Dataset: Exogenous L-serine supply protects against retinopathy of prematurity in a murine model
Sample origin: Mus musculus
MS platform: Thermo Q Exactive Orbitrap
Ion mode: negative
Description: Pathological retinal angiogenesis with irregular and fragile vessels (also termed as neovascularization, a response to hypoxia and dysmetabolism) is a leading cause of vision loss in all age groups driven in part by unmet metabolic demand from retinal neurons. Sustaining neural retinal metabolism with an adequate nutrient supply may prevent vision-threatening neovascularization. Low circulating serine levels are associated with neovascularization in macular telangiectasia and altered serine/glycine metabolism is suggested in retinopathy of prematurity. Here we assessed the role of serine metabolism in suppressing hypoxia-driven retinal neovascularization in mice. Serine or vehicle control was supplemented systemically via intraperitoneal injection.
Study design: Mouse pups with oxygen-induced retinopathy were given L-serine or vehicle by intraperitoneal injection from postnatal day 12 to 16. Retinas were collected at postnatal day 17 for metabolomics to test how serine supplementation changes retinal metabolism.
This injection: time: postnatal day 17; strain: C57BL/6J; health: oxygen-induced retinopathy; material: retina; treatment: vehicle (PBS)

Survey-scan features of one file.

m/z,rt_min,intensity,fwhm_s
180.9367,22.01,3.0e4,17
266.9124,22.01,2.7e4,22
404.8243,22.01,2.6e4,13
306.8664,22.01,2.3e4,27
100.6909,22.01,1.9e4,9
84.7748,22.01,1.9e4,19
678.6892,22.01,1.7e4,17
244.9304,22.01,1.5e4,12
152.9556,22.01,1.4e4,14
482.7341,22.01,1.4e4,15
227.2002,22.01,1.3e4,21
264.8747,22.01,1.2e4,25
162.9957,22.03,6.5e4,13
156.9416,22.03,4.5e4,37
204.9642,22.03,4.2e4,18
282.8864,22.03,3.3e4,30
161.9560,22.03,2.6e4,22
176.9742,22.03,2.5e4,17
78.3923,22.03,2.3e4,19
88.4978,22.03,2.2e4,16
69.9246,22.03,1.8e4,15
115.5890,22.03,1.7e4,20
344.8516,22.03,1.5e4,18
187.2347,22.03,1.2e4,19
371.8452,22.06,8.8e4,13
594.7450,22.06,6.8e4,15
162.9215,22.06,6.6e4,8
244.9733,22.06,3.3e4,12
141.9721,22.06,3.2e4,32
610.7188,22.06,3.0e4,19
202.9386,22.06,2.6e4,18
782.6548,22.06,2.2e4,16
178.9766,22.06,2.2e4,19
196.9341,22.06,2.2e4,16
387.8190,22.06,2.1e4,13
134.0558,22.06,1.7e4,18
572.7242,22.06,1.7e4,22
157.3291,22.06,1.5e4,14
184.9340,22.06,1.4e4,36
629.3131,22.06,1.4e4,13
67.1819,22.06,1.3e4,15
408.8532,22.09,7.5e4,8
159.0080,22.09,7.3e4,26
628.7688,22.09,6.7e4,10
347.8844,22.09,5.5e4,7
261.8819,22.09,4.7e4,26
391.8417,22.09,4.7e4,8
379.8321,22.09,4.6e4,16
145.9820,22.09,4.3e4,12
872.6449,22.09,3.6e4,10
372.8762,22.09,3.4e4,13
410.8323,22.09,3.3e4,16
380.8309,22.09,2.5e4,15
78.3927,22.09,2.3e4,14
394.8581,22.09,2.1e4,13
700.7087,22.09,1.9e4,11
462.3539,22.09,1.8e4,16
100.6912,22.09,1.5e4,21
290.8924,22.09,1.5e4,17
190.9535,22.09,1.5e4,17
88.4982,22.09,1.4e4,23
591.7604,22.09,1.4e4,10
88.8883,22.09,1.3e4,16
69.8979,22.09,1.2e4,18
578.7714,22.11,1.0e5,12
300.8709,22.11,1.0e5,22
312.9129,22.11,1.0e5,10
562.7972,22.11,9.6e4,8
644.7427,22.11,8.7e4,12
375.8675,22.11,8.1e4,8
506.8306,22.11,8.1e4,10
516.7965,22.11,6.9e4,15
383.8544,22.11,6.6e4,10
500.8228,22.11,5.3e4,12
302.8891,22.11,5.2e4,8
546.8236,22.11,3.9e4,8
766.6806,22.11,3.6e4,11
477.8096,22.11,3.5e4,8
426.8062,22.11,3.4e4,23
367.8802,22.11,3.3e4,10
342.8817,22.11,3.0e4,8
222.9135,22.11,3.0e4,19
485.7961,22.11,2.9e4,13
180.9900,22.11,2.9e4,19
856.6714,22.11,2.8e4,8
750.7066,22.11,2.7e4,12
84.7759,22.11,2.7e4,18
612.7948,22.11,2.5e4,7
684.7353,22.11,2.5e4,10
262.9061,22.11,2.2e4,15
888.6181,22.11,2.0e4,15
596.7431,22.11,2.0e4,12
356.9027,22.11,2.0e4,11
353.9913,22.11,2.0e4,18
646.7415,22.11,1.9e4,10
279.6959,22.11,1.9e4,19
222.0627,22.11,1.8e4,11
69.9243,22.11,1.8e4,17
599.7478,22.11,1.7e4,15
484.8487,22.11,1.7e4,7
278.8800,22.11,1.7e4,18
203.9852,22.11,1.5e4,15
575.3289,22.11,1.5e4,19
142.9808,22.11,1.4e4,16
226.5538,22.11,1.4e4,16
450.8278,22.11,1.4e4,10
466.8016,22.11,1.4e4,16
534.7683,22.11,1.3e4,16
78.3940,22.11,1.3e4,13
662.7145,22.11,1.2e4,10
425.3293,22.11,1.2e4,10
134.9716,22.13,7.3e4,16
660.7171,22.13,6.5e4,13
490.7784,22.13,4.4e4,16
204.9662,22.13,3.0e4,33
399.8283,22.13,2.2e4,13
302.8690,22.13,2.0e4,16
188.9642,22.13,1.9e4,42
469.8223,22.13,1.8e4,11
580.7688,22.13,1.8e4,12
798.6282,22.13,1.8e4,19
441.8004,22.13,1.6e4,21
138.9108,22.13,1.6e4,7
575.3376,22.13,1.6e4,21
906.2074,22.13,1.5e4,20
115.5899,22.13,1.3e4,10
314.8984,22.13,1.3e4,8
364.3597,22.13,1.2e4,5
82.9734,22.15,4.6e4,18
222.9224,22.15,3.5e4,13
158.9487,22.15,2.9e4,23
218.9251,22.15,2.7e4,16
178.9753,22.15,2.3e4,13
122.9410,22.15,2.3e4,19
493.7834,22.15,2.1e4,13
372.8446,22.15,2.0e4,15
216.9145,22.15,1.9e4,15
100.0002,22.15,1.8e4,21
188.8905,22.15,1.6e4,18
310.9749,22.15,1.5e4,13
114.9998,22.15,1.4e4,21
684.6918,22.15,1.4e4,8
518.7946,22.15,1.4e4,10
112.9608,22.15,1.3e4,23
154.9923,22.15,1.3e4,10
78.3912,22.15,1.2e4,21
206.9159,22.17,6.7e4,23
570.7266,22.17,6.1e4,21
466.7600,22.17,4.1e4,26
440.8010,22.17,3.2e4,19
586.7001,22.17,2.4e4,17
167.9592,22.17,1.4e4,15
157.3299,22.17,1.3e4,11
504.7546,22.19,7.3e4,23
676.6904,22.19,2.9e4,22
548.7446,22.19,2.8e4,23
316.8447,22.19,2.6e4,14
198.8635,22.19,2.3e4,135
506.7522,22.19,2.0e4,23
244.9303,22.19,1.8e4,16
84.0078,22.19,1.6e4,52
187.8650,22.19,1.4e4,32
626.6932,22.19,1.3e4,10
98.9473,22.19,1.3e4,26
692.6638,22.19,1.3e4,29
196.9046,22.21,4.0e4,33
138.9696,22.21,1.7e4,25
462.3487,22.21,1.3e4,11
607.7367,22.21,1.2e4,9
220.9460,22.23,2.1e4,33
172.9257,22.23,1.6e4,22
280.8486,22.23,1.3e4,14
152.9556,22.23,1.3e4,17
221.8892,22.25,6.5e4,34
238.8873,22.25,2.8e4,38
116.9355,22.25,2.2e4,35
138.9109,22.25,1.5e4,5
482.7341,22.25,1.4e4,14
564.7182,22.25,1.3e4,14
244.8361,22.25,1.2e4,6
320.8421,22.28,8.9e4,18
292.8263,22.28,5.7e4,17
125.8989,22.28,3.1e4,237
217.8345,22.28,2.8e4,237
414.7643,22.28,2.6e4,14
260.9044,22.28,2.5e4,21
442.7802,22.28,2.0e4,14
220.8275,22.28,1.7e4,13
210.8804,22.28,1.3e4,19
277.8557,22.28,1.3e4,12
138.9701,22.28,1.2e4,12
200.9019,22.30,5.1e4,22
97.9824,22.30,5.0e4,43
156.9121,22.30,3.2e4,21
139.9434,22.30,1.8e4,30
307.0277,22.30,1.3e4,13
153.1109,22.32,9.9e4,6
94.9960,22.32,2.6e4,50
374.7720,22.32,1.5e4,20
388.9733,22.32,1.2e4,13
336.8161,22.34,3.2e4,16
116.9813,22.34,2.4e4,22
294.8244,22.34,2.2e4,16
181.0579,22.34,1.7e4,21
240.8560,22.34,1.2e4,16
185.0893,22.36,8.0e4,19
201.0632,22.36,4.3e4,19
134.9716,22.36,2.5e4,23
267.0351,22.36,2.0e4,17
230.0744,22.39,1.7e4,19
246.0484,22.39,1.5e4,20
245.0531,22.41,4.8e4,20
229.0792,22.45,2.9e4,21
94.9628,22.45,2.5e4,33
172.9156,22.52,3.0e4,69
195.0848,22.59,4.5e4,20
178.0583,22.59,2.8e4,22
211.0589,22.61,4.9e4,22
94.9963,22.61,2.6e4,33
194.0322,22.63,2.7e4,20
156.0763,22.63,1.8e4,18
138.0920,22.66,5.3e4,20
221.0672,22.68,2.0e4,20
205.0932,22.68,1.4e4,22
94.9958,22.88,2.9e4,18
154.9139,22.97,3.2e4,8
94.9963,23.11,2.9e4,19
178.9325,23.14,4.1e4,162
154.9140,23.14,2.5e4,25
145.0505,23.32,1.9e4,8
159.1124,23.39,8.6e4,23
131.0349,23.48,1.7e4,18
145.0504,23.51,2.1e4,15
94.9958,23.69,3.4e4,29
94.9621,23.97,3.5e4,8
156.9427,23.97,2.6e4,29
120.0189,23.99,3.6e4,275
212.8333,24.22,1.2e4,254
332.8507,24.27,1.3e4,127
94.9626,24.31,3.6e4,29
156.9428,24.41,3.3e4,35
107.0430,24.41,1.3e4,46
131.0348,24.43,1.7e4,37
95.9843,24.45,3.9e4,17
272.8820,24.54,1.9e4,177
194.9384,24.59,3.7e4,28
254.8735,24.61,1.7e4,181
94.9957,24.73,3.7e4,11
117.9272,24.82,1.8e4,214
95.9843,24.84,3.1e4,15
122.0345,24.91,2.3e4,11
145.0505,24.91,2.3e4,11
136.0501,24.91,1.9e4,18
172.9981,24.96,1.5e4,46
94.9622,25.01,3.7e4,10
172.9153,25.01,3.2e4,6
254.8615,25.05,1.2e4,171
120.0189,25.10,3.3e4,65
95.9843,25.14,2.4e4,10
94.9965,25.14,2.2e4,19
94.9960,25.33,3.9e4,33
94.9955,25.37,3.2e4,21
123.9006,25.44,5.9e4,12
94.9620,25.51,2.6e4,7
172.9153,25.58,3.7e4,8
123.9006,25.60,5.8e4,57
194.9384,25.60,5.2e4,66
94.9624,25.74,4.0e4,43
172.9152,25.74,3.1e4,5
182.9298,25.76,1.6e4,92
94.9956,25.81,4.0e4,8
194.9383,25.83,5.2e4,7
176.9277,25.86,1.4e4,46
194.9384,25.97,6.1e4,18
172.9973,25.97,2.0e4,28
136.9350,25.99,1.5e4,102
94.9960,26.04,4.0e4,14
172.9155,26.11,3.6e4,10
194.9383,26.32,6.4e4,5
172.9154,26.32,3.7e4,15
172.9987,26.32,1.4e4,7
94.9955,26.39,3.4e4,19
194.9383,26.46,6.9e4,8
94.9959,26.46,4.2e4,14
94.9629,26.46,2.6e4,8
172.9970,26.46,2.0e4,18
136.9350,26.55,1.7e4,32
94.9623,26.62,4.0e4,14
176.9277,26.62,1.4e4,16
172.9152,26.66,3.9e4,10
154.9107,26.66,1.2e4,14
156.9426,26.68,6.6e4,122
94.9960,26.78,4.1e4,15
194.9384,26.80,7.4e4,21
94.9622,26.80,4.1e4,7
172.9147,26.80,2.3e4,5
94.9624,26.89,4.0e4,4
172.9155,26.89,3.7e4,14
194.9384,26.91,7.6e4,7
172.9982,26.94,2.1e4,11
94.9960,26.96,4.1e4,14
94.9621,27.01,3.4e4,11
82.9529,27.01,1.8e4,204
94.9956,27.03,3.6e4,10
172.9151,27.07,3.4e4,10
176.9277,27.07,1.4e4,22
194.9383,27.10,8.8e4,17
94.9626,27.14,4.1e4,14
136.9351,27.14,1.6e4,23
172.9157,27.19,3.9e4,6
94.9963,27.19,3.3e4,8
176.9277,27.21,1.8e4,18
94.9957,27.24,4.2e4,17
172.9982,27.24,2.3e4,10
154.9813,27.24,1.2e4,14
172.9150,27.35,3.3e4,10
136.9350,27.35,1.8e4,41
120.0189,27.37,3.1e4,160
94.9961,27.42,4.1e4,6
94.9630,27.44,2.1e4,7
154.9804,27.44,1.2e4,40
176.9277,27.51,1.4e4,11
94.9623,27.54,4.3e4,14
172.9151,27.54,3.3e4,7
196.9343,27.70,1.2e4,116
172.9971,27.72,2.3e4,40
145.0505,27.74,2.0e4,50
94.9628,27.90,4.0e4,15
154.9116,27.90,1.2e4,14
94.9958,27.95,4.2e4,14
176.9277,27.95,1.6e4,11
136.9350,27.95,1.6e4,12
114.9349,27.97,1.0e5,36
172.9156,28.02,3.7e4,5
94.9961,28.06,4.3e4,8
176.9277,28.06,1.7e4,7
94.9956,28.13,3.9e4,8
136.9350,28.16,1.8e4,10
131.0348,28.18,2.2e4,32
94.9959,28.20,4.3e4,16
172.9976,28.20,2.3e4,25
90.0085,28.20,1.3e4,11
175.0610,28.32,1.3e4,25
194.9384,28.36,9.4e4,70
120.0189,28.45,3.0e4,12
196.9343,28.45,1.3e4,25
172.9971,28.48,2.4e4,36
136.9350,28.50,1.8e4,23
94.9628,28.54,3.9e4,12
176.9277,28.54,1.8e4,15
134.9716,28.57,4.3e4,222
114.9349,28.64,8.7e4,10
94.9623,28.64,4.2e4,19
172.9155,28.64,3.7e4,25
176.9277,28.68,1.9e4,15
175.0611,28.68,1.3e4,25
94.9959,28.78,4.3e4,47
94.9954,28.80,2.2e4,19
172.9159,28.85,3.0e4,14
136.9351,28.87,1.7e4,21
131.0348,29.07,2.6e4,52
176.9277,29.07,1.7e4,25
154.9105,29.14,1.3e4,48
136.9350,29.19,2.0e4,25
94.9627,29.58,3.9e4,15
149.0455,29.58,1.2e4,27
148.9717,29.65,2.2e4,313
94.9622,29.69,4.1e4,10
176.9277,29.71,1.9e4,30
